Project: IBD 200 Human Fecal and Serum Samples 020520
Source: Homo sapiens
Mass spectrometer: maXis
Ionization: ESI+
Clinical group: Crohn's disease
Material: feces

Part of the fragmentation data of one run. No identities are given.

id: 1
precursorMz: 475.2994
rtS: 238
moz: [70.065, 72.081, 120.080, 219.148, 229.154, 230.158]
abundance: [35, 8, 52, 12, 100, 13]

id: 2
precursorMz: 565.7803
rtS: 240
moz: [457.207, 457.703, 512.242, 526.753, 527.257, 527.759, 535.762, 536.262, 536.763, 556.767]
abundance: [16, 7, 10, 32, 21, 9, 100, 60, 20, 12]

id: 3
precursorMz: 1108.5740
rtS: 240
moz: [221.111, 1048.530, 1049.520, 1049.569, 1090.552]
abundance: [20, 100, 37, 52, 27]

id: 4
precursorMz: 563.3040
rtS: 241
moz: [457.207, 457.706, 512.243, 526.754, 527.253, 527.756, 535.761, 536.264, 536.760, 556.767]
abundance: [18, 7, 12, 15, 10, 5, 100, 29, 8, 13]

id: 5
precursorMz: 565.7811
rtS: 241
moz: [457.206, 457.704, 458.209, 526.755, 527.259, 527.760, 535.763, 536.264, 536.763, 556.769]
abundance: [14, 7, 7, 25, 13, 8, 100, 63, 27, 15]

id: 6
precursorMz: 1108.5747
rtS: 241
moz: [204.088, 307.159, 472.347, 1048.539, 1049.529, 1091.542]
abundance: [22, 24, 18, 100, 23, 24]

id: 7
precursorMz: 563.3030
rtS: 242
moz: [187.107, 457.211, 457.710, 490.357, 512.242, 526.756, 527.255, 535.760, 536.262, 536.759]
abundance: [20, 15, 12, 9, 16, 34, 20, 100, 37, 14]

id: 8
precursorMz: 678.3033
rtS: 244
moz: [70.065, 84.081, 159.091, 188.068, 205.098, 302.149, 303.156, 389.182, 590.765, 678.293]
abundance: [16, 6, 8, 11, 12, 100, 19, 4, 5, 9]

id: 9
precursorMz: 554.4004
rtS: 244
moz: [70.066, 86.096, 87.100, 199.180, 200.187, 227.175, 228.179, 229.154, 230.158, 243.173]
abundance: [9, 17, 5, 40, 5, 56, 9, 100, 13, 6]

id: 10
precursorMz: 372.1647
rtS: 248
moz: [148.050, 148.086, 149.052, 176.081, 177.084]
abundance: [81, 22, 7, 100, 10]

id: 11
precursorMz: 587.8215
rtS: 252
moz: [70.064, 104.052, 201.125, 215.138, 216.144, 244.126, 358.205, 489.258, 558.022, 586.045]
abundance: [10, 5, 15, 100, 9, 5, 4, 9, 6, 13]

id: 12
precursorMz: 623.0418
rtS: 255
moz: [393.971, 413.978, 415.972, 455.988, 475.995, 477.990, 540.007, 541.010, 558.017, 623.033]
abundance: [18, 10, 13, 14, 18, 38, 96, 11, 35, 100]

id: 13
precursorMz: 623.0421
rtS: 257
moz: [331.954, 393.971, 413.976, 415.973, 455.988, 475.993, 477.990, 540.006, 541.010, 558.017]
abundance: [10, 20, 11, 16, 15, 25, 39, 100, 14, 32]

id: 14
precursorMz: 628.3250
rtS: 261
moz: [115.055, 120.077, 159.091, 160.094, 233.164, 234.159, 261.160, 300.174, 351.133, 368.156]
abundance: [7, 12, 100, 13, 38, 7, 7, 10, 67, 17]

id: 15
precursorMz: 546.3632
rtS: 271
moz: [110.071, 156.077, 157.077, 337.253, 492.321, 493.328, 510.332, 511.338, 528.343, 529.343]
abundance: [45, 100, 6, 21, 59, 20, 58, 16, 37, 19]

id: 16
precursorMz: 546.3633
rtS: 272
moz: [110.071, 156.076, 157.078, 337.250, 492.322, 493.325, 510.334, 511.336, 528.345, 529.351]
abundance: [33, 100, 6, 13, 35, 15, 37, 12, 20, 10]

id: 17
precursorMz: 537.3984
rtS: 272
moz: [129.101, 319.240, 337.251, 411.218, 483.362, 484.365, 501.365, 519.378, 520.385, 537.391]
abundance: [16, 20, 27, 14, 55, 33, 28, 35, 18, 100]

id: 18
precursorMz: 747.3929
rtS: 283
moz: [355.263, 356.267, 357.272, 373.272, 374.276]
abundance: [100, 20, 4, 46, 16]

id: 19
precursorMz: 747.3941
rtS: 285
moz: [319.248, 337.251, 355.263, 356.266, 373.271, 374.280]
abundance: [5, 6, 100, 29, 57, 16]

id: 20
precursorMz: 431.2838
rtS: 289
moz: [147.117, 161.130, 179.034, 199.148, 214.164, 355.261, 393.209, 411.214, 412.226, 429.230]
abundance: [23, 29, 27, 24, 38, 25, 28, 100, 55, 52]

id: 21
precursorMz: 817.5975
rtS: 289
moz: [355.263, 356.265, 373.273, 374.277, 391.284]
abundance: [100, 26, 55, 15, 9]

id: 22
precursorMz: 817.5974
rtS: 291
moz: [355.263, 356.266, 373.274, 374.276, 391.286]
abundance: [100, 27, 60, 13, 10]

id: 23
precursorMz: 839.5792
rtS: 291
moz: [429.267, 431.276, 432.279, 433.284, 449.286]
abundance: [5, 100, 32, 5, 11]

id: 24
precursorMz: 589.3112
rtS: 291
moz: [346.190, 348.210, 392.196, 406.215, 421.240, 462.201, 464.217, 465.225, 466.231, 589.302]
abundance: [13, 23, 25, 14, 18, 14, 100, 70, 26, 16]

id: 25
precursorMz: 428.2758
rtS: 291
moz: [107.089, 193.083, 355.265, 356.265, 357.271, 373.273, 411.218]
abundance: [7, 8, 100, 19, 13, 12, 10]

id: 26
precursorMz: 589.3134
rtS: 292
moz: [133.085, 346.193, 348.211, 392.196, 406.218, 421.232, 462.197, 464.220, 465.223, 466.228]
abundance: [11, 17, 15, 16, 24, 24, 15, 100, 90, 31]

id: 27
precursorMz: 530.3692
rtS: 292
moz: [110.071, 156.077, 157.082, 339.272, 465.248, 494.336, 495.344, 512.347, 513.350, 514.360]
abundance: [32, 100, 5, 4, 4, 21, 8, 58, 23, 5]

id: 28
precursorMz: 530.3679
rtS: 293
moz: [95.062, 110.070, 156.076, 448.335, 465.248, 494.342, 495.344, 512.347, 513.354, 530.361]
abundance: [7, 61, 100, 7, 8, 25, 10, 76, 27, 49]

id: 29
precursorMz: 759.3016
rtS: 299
moz: [297.123, 298.125, 583.254, 584.260, 585.263, 759.293]
abundance: [25, 4, 100, 41, 10, 18]

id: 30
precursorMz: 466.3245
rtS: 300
moz: [158.081, 159.116, 199.148, 209.133, 213.162, 227.142, 319.242, 337.252, 412.284, 413.287]
abundance: [48, 33, 38, 51, 35, 56, 77, 100, 91, 46]

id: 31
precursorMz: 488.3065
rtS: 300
moz: [109.067, 137.058, 227.141, 327.183, 413.263, 414.267, 470.289, 471.287, 486.266]
abundance: [19, 14, 13, 12, 69, 18, 100, 16, 20]

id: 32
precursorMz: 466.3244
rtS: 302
moz: [158.081, 199.148, 209.134, 213.161, 227.142, 227.178, 319.243, 337.254, 338.257, 412.283]
abundance: [28, 37, 34, 30, 34, 32, 59, 94, 37, 100]

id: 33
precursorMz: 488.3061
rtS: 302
moz: [137.062, 335.240, 413.269, 470.290, 471.289, 488.299]
abundance: [5, 5, 8, 21, 8, 100]

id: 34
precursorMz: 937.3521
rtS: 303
moz: [299.138, 300.142, 475.172, 476.173, 477.180]
abundance: [45, 8, 100, 29, 6]

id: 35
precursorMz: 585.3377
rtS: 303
moz: [319.244, 355.264, 356.267, 373.274, 483.252, 505.190, 506.200, 507.199, 508.205, 526.213]
abundance: [7, 100, 33, 15, 5, 13, 7, 5, 7, 5]

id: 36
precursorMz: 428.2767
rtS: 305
moz: [235.163, 261.184, 337.250, 353.246, 354.254, 355.261, 356.266, 371.255, 372.253, 373.276]
abundance: [12, 10, 13, 46, 16, 100, 29, 15, 10, 67]

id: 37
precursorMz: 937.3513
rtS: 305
moz: [287.134, 299.139, 475.173, 476.175, 477.180, 526.349, 935.476]
abundance: [4, 42, 100, 18, 4, 6, 4]

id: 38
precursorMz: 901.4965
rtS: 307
moz: [129.055, 147.066, 253.196, 271.204, 309.117, 413.306, 414.307, 431.316, 432.319, 433.320]
abundance: [26, 43, 11, 25, 12, 71, 16, 100, 32, 10]

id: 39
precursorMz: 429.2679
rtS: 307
moz: [157.104, 159.116, 211.149, 253.195, 271.207, 335.236, 353.247, 371.261, 409.211, 427.216]
abundance: [15, 20, 18, 31, 14, 40, 55, 25, 33, 100]

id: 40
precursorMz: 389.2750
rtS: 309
moz: [95.085, 105.070, 133.101, 143.085, 145.101, 157.101, 197.132, 209.132, 335.236, 353.247]
abundance: [54, 51, 74, 62, 75, 65, 52, 53, 94, 100]

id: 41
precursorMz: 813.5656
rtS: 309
moz: [245.153, 271.169, 335.237, 353.247, 354.250, 355.259, 371.258, 372.262, 389.269, 390.272]
abundance: [6, 10, 21, 100, 26, 7, 48, 13, 62, 18]

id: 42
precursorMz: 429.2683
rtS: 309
moz: [147.117, 252.186, 335.236, 336.241, 353.249, 354.250, 371.260, 409.206, 410.209, 427.215]
abundance: [18, 14, 29, 15, 50, 26, 23, 71, 16, 100]

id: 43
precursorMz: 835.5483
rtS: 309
moz: [429.261, 430.265, 431.270, 447.271]
abundance: [100, 25, 5, 12]

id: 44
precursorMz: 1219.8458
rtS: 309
moz: [353.247, 371.258, 389.269, 390.272, 407.279, 795.541, 796.546, 813.551, 814.555, 815.558]
abundance: [20, 8, 46, 13, 13, 10, 4, 100, 55, 15]

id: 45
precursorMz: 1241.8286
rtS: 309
moz: [424.305, 425.309, 429.262, 430.264, 447.271, 835.534, 836.538, 837.541]
abundance: [7, 5, 36, 9, 4, 100, 50, 13]

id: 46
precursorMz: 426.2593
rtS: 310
moz: [245.155, 271.169, 317.229, 335.237, 336.240, 353.248, 354.250, 371.257, 372.260, 389.268]
abundance: [14, 16, 11, 46, 10, 100, 18, 43, 7, 12]

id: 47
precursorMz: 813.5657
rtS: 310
moz: [271.169, 335.237, 353.247, 354.251, 355.258, 371.257, 372.259, 389.268, 390.271, 407.280]
abundance: [14, 22, 100, 24, 7, 49, 14, 57, 16, 11]

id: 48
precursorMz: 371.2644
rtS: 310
moz: [105.070, 133.100, 145.102, 157.101, 159.117, 183.116, 197.131, 211.148, 335.236, 353.246]
abundance: [41, 63, 36, 51, 48, 44, 48, 60, 64, 100]

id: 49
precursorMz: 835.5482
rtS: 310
moz: [429.261, 430.265, 431.274, 447.272, 448.277, 835.536]
abundance: [100, 32, 6, 11, 4, 5]

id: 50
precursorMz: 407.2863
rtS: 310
moz: [145.101, 157.101, 159.117, 197.132, 213.165, 225.162, 243.137, 307.242, 335.237, 353.251]
abundance: [70, 62, 44, 67, 63, 46, 100, 89, 46, 82]

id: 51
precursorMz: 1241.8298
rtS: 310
moz: [425.308, 429.260, 430.262, 835.535, 836.535, 837.545]
abundance: [5, 37, 6, 100, 55, 13]

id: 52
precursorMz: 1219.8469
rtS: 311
moz: [353.247, 371.259, 389.270, 390.270, 407.282, 408.287, 795.540, 813.550, 814.555, 815.561]
abundance: [16, 12, 74, 14, 34, 13, 16, 100, 55, 20]

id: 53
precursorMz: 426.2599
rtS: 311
moz: [245.154, 271.168, 317.226, 335.238, 336.240, 353.247, 354.253, 371.256, 372.259, 389.269]
abundance: [23, 18, 20, 39, 8, 100, 26, 38, 8, 18]

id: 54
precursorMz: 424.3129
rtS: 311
moz: [235.146, 245.154, 253.155, 271.169, 317.226, 335.238, 336.237, 353.246, 354.247, 371.259]
abundance: [29, 20, 17, 22, 33, 56, 19, 100, 25, 20]

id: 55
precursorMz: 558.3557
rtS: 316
moz: [126.021, 145.102, 213.160, 241.195, 250.112, 255.209, 379.299, 380.304, 504.314, 505.319]
abundance: [14, 12, 12, 14, 13, 10, 31, 15, 100, 45]

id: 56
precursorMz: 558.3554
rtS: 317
moz: [126.021, 145.101, 250.112, 253.194, 255.213, 379.297, 396.222, 504.315, 505.317, 506.322]
abundance: [30, 16, 17, 12, 12, 43, 12, 100, 33, 14]

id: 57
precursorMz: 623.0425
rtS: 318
moz: [331.955, 393.970, 413.975, 415.973, 455.987, 475.993, 477.990, 540.007, 541.006, 558.017]
abundance: [7, 16, 11, 13, 18, 18, 40, 100, 13, 33]

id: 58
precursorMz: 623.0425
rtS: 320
moz: [331.952, 393.971, 413.977, 415.971, 455.990, 475.995, 477.989, 540.005, 541.009, 558.016]
abundance: [8, 15, 12, 9, 11, 17, 39, 100, 10, 29]

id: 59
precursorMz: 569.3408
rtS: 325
moz: [141.017, 149.129, 161.135, 229.196, 243.210, 275.202, 355.268, 357.279, 358.283, 515.297]
abundance: [12, 6, 13, 10, 6, 10, 10, 100, 14, 8]

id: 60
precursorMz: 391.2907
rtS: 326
moz: [105.069, 119.085, 133.101, 145.101, 147.116, 159.117, 161.132, 213.164, 355.262, 356.267]
abundance: [30, 33, 29, 46, 32, 29, 31, 58, 100, 24]

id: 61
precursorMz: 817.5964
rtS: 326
moz: [337.251, 355.263, 356.266, 357.271, 373.273, 374.277, 391.285]
abundance: [5, 92, 26, 4, 100, 30, 5]

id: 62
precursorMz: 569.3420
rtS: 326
moz: [135.116, 163.148, 195.139, 201.163, 215.179, 247.169, 275.202, 355.261, 357.277, 358.284]
abundance: [7, 9, 7, 11, 7, 8, 10, 15, 100, 23]

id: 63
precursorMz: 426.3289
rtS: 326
moz: [145.100, 147.117, 199.149, 213.163, 245.154, 355.262, 356.266, 373.274, 393.211, 411.223]
abundance: [7, 7, 7, 11, 9, 100, 22, 6, 11, 17]

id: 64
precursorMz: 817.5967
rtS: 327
moz: [337.253, 355.263, 356.267, 357.270, 373.274, 374.277, 391.284]
abundance: [5, 100, 33, 4, 99, 32, 4]

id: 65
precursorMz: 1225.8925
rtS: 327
moz: [355.264, 373.274, 374.277, 391.285, 799.574, 800.576, 817.584, 818.588, 819.591]
abundance: [10, 41, 10, 6, 13, 6, 100, 55, 15]

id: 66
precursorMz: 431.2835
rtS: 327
moz: [147.116, 199.147, 355.263, 356.266, 357.269, 393.211, 394.213, 411.220, 412.225, 429.231]
abundance: [13, 12, 100, 49, 13, 42, 13, 57, 19, 56]

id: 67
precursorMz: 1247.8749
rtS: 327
moz: [426.322, 431.278, 432.281, 817.582, 818.587, 819.591, 835.613, 839.565, 840.569, 841.572]
abundance: [6, 22, 5, 7, 12, 5, 6, 100, 53, 14]

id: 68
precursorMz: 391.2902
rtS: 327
moz: [105.070, 107.085, 119.085, 133.101, 145.101, 147.116, 159.116, 199.149, 213.164, 355.263]
abundance: [30, 34, 43, 39, 41, 41, 41, 28, 65, 100]

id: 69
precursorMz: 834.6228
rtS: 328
moz: [355.263, 356.266, 373.274, 374.277, 426.322, 427.325, 431.277, 432.281]
abundance: [21, 6, 32, 9, 16, 5, 100, 11]

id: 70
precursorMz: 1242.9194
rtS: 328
moz: [426.322, 427.325, 431.277, 817.584, 818.589, 819.590, 834.612, 835.614, 839.566, 840.570]
abundance: [30, 7, 22, 48, 25, 7, 25, 14, 100, 32]

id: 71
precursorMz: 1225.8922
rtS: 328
moz: [355.264, 373.274, 374.278, 391.285, 799.572, 800.576, 817.584, 818.587, 819.590]
abundance: [12, 47, 12, 7, 13, 7, 100, 53, 13]

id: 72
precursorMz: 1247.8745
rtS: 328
moz: [426.322, 431.277, 432.280, 817.583, 818.588, 819.589, 835.615, 839.565, 840.569, 841.573]
abundance: [7, 23, 6, 7, 11, 4, 5, 100, 53, 13]

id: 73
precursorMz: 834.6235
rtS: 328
moz: [355.263, 356.266, 373.274, 374.277, 426.322, 427.324, 431.277, 432.281]
abundance: [21, 5, 31, 8, 15, 4, 100, 11]

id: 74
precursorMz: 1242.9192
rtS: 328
moz: [426.322, 427.325, 431.277, 817.582, 818.585, 819.592, 834.610, 835.613, 839.565, 840.569]
abundance: [31, 7, 23, 47, 23, 7, 24, 13, 100, 33]

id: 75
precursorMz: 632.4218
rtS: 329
moz: [355.264, 356.267, 373.274, 374.279, 410.259, 419.261, 428.268, 431.276, 447.242, 465.255]
abundance: [100, 29, 45, 16, 6, 6, 13, 13, 12, 10]

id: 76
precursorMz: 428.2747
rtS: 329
moz: [245.153, 337.253, 355.263, 356.266, 373.273]
abundance: [4, 5, 100, 24, 11]

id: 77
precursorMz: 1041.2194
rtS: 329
moz: [632.409, 632.916, 633.415, 635.373, 817.582, 836.560, 837.063, 837.564, 855.531, 856.527]
abundance: [100, 66, 30, 50, 48, 25, 25, 19, 54, 25]

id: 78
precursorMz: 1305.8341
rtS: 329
moz: [489.236, 490.242, 491.236, 839.563, 840.567, 861.552, 897.524, 898.528, 899.525, 900.527]
abundance: [29, 6, 9, 9, 9, 7, 100, 46, 37, 16]

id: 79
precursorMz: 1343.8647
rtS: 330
moz: [431.277, 839.565, 840.570, 841.571]
abundance: [4, 100, 51, 14]

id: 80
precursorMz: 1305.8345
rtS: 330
moz: [489.236, 490.237, 491.237, 839.562, 840.567, 861.549, 897.523, 898.526, 899.524, 900.525]
abundance: [26, 8, 9, 10, 11, 6, 100, 53, 39, 15]

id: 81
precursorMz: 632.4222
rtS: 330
moz: [355.264, 356.265, 373.274, 374.278, 401.336, 428.771, 431.274, 447.247, 459.349, 465.250]
abundance: [100, 30, 50, 10, 9, 8, 20, 11, 9, 11]

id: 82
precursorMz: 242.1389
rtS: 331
moz: [81.070, 93.070, 95.086, 97.967, 105.069, 107.084, 119.086, 145.101, 170.078, 224.124]
abundance: [100, 44, 41, 90, 86, 76, 47, 52, 49, 98]

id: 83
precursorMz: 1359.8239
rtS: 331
moz: [855.530, 856.536, 857.535, 913.492, 914.502, 915.487, 919.509, 1263.811, 1264.842, 1285.794]
abundance: [100, 63, 21, 35, 15, 18, 30, 13, 14, 16]

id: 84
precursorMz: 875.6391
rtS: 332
moz: [355.262, 373.277, 413.302, 414.303, 417.334, 431.316, 432.320, 470.392, 471.225, 472.305]
abundance: [21, 42, 82, 26, 21, 100, 26, 9, 9, 12]

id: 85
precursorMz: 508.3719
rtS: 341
moz: [145.102, 159.117, 213.162, 227.180, 241.195, 253.194, 255.208, 379.301, 454.331, 455.334]
abundance: [35, 26, 22, 40, 34, 38, 23, 70, 100, 28]

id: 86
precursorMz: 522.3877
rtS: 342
moz: [86.095, 132.102, 133.103, 213.163, 227.143, 229.162, 319.240, 337.252, 468.345, 469.350]
abundance: [17, 81, 28, 21, 23, 17, 37, 100, 62, 16]

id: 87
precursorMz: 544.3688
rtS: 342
moz: [123.114, 147.080, 413.270, 459.347, 505.284, 506.289, 511.294, 526.346, 527.347, 544.363]
abundance: [4, 6, 8, 5, 5, 4, 12, 4, 4, 100]

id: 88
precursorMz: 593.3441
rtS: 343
moz: [124.075, 180.101, 181.104, 188.070, 205.097, 303.170, 304.173, 337.252, 343.164, 344.168]
abundance: [7, 100, 9, 9, 11, 50, 12, 7, 9, 11]

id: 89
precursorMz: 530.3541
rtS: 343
moz: [179.073, 267.117, 455.314, 455.359, 528.335]
abundance: [52, 56, 60, 41, 100]

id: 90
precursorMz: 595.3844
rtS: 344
moz: [180.102, 181.104, 188.070, 205.096, 303.170, 337.253, 343.165, 344.174, 468.250, 541.341]
abundance: [100, 15, 32, 25, 60, 32, 17, 12, 10, 18]

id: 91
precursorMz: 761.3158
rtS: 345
moz: [299.138, 300.142, 301.152, 475.172, 476.174]
abundance: [100, 23, 7, 59, 13]

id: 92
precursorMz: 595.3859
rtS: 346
moz: [124.075, 180.102, 188.070, 205.098, 303.170, 319.243, 337.252, 344.177, 468.250, 541.339]
abundance: [10, 100, 35, 10, 52, 14, 23, 10, 12, 18]

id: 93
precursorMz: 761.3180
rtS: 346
moz: [299.139, 300.143, 475.169, 476.177, 530.341]
abundance: [100, 16, 57, 14, 5]

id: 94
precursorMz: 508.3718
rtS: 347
moz: [145.101, 159.117, 213.164, 227.180, 241.194, 253.194, 255.211, 379.298, 454.332, 455.332]
abundance: [32, 28, 26, 19, 21, 51, 21, 70, 100, 37]

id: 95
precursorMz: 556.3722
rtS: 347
moz: [120.080, 166.086, 213.164, 227.142, 248.127, 319.241, 337.253, 338.256, 502.329, 503.333]
abundance: [48, 100, 20, 15, 19, 39, 89, 25, 64, 23]

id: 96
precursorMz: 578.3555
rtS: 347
moz: [142.937, 154.930, 164.924, 188.071, 395.226, 413.268, 414.274, 431.290, 560.323, 561.336]
abundance: [34, 18, 15, 24, 32, 100, 54, 24, 43, 34]

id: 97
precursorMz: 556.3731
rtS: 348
moz: [120.080, 166.086, 209.132, 227.143, 248.127, 319.241, 337.251, 338.256, 502.332, 503.334]
abundance: [66, 100, 23, 15, 17, 42, 81, 24, 59, 18]

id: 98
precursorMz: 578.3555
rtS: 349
moz: [166.084, 188.066, 200.954, 413.264, 414.280, 560.328, 561.340]
abundance: [15, 46, 13, 100, 16, 29, 26]

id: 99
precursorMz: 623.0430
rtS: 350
moz: [331.951, 393.971, 413.975, 415.976, 455.986, 475.995, 477.988, 540.006, 541.008, 558.015]
abundance: [10, 18, 10, 10, 14, 19, 27, 100, 11, 31]

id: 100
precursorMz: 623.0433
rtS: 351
moz: [331.956, 393.971, 413.976, 415.970, 455.986, 475.995, 477.988, 540.006, 541.008, 558.017]
abundance: [10, 25, 12, 17, 22, 21, 48, 100, 13, 37]
